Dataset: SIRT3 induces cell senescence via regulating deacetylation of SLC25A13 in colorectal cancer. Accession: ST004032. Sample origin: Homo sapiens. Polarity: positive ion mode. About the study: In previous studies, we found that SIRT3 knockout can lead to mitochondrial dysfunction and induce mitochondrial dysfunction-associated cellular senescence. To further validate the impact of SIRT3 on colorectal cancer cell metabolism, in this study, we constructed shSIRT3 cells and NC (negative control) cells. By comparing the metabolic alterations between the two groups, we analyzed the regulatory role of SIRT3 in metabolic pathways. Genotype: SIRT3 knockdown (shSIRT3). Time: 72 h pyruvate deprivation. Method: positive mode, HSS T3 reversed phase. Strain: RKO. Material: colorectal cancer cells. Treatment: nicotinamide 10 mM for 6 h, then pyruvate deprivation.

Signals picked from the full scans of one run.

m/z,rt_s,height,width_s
259.8930,830,4.8e5,4
325.9356,830,4.7e5,7
295.9405,830,4.2e5,9
425.7604,830,3.6e5,5
253.9063,830,4.8e5,5
271.9167,830,4.8e5,5
399.8356,831,3.4e5,11
242.0335,835,3.0e6,48
633.9494,835,9.5e5,10
112.5195,835,5.9e5,9
328.9135,835,4.4e5,13
115.0169,836,3.5e5,29
405.0073,837,8.2e5,19
90.0085,837,4.1e5,13
170.9768,839,3.7e5,38
115.9638,840,1.5e6,8
111.5406,840,3.6e5,17
197.9916,842,9.3e5,44
169.9968,842,9.3e5,47
294.8613,842,3.2e5,39
82.0654,843,1.8e6,37
214.0389,843,4.2e5,40
276.8953,844,6.2e5,36
128.9503,845,4.1e6,14
111.9842,846,1.0e6,51
115.9638,858,1.7e6,45
108.5174,862,6.5e5,40
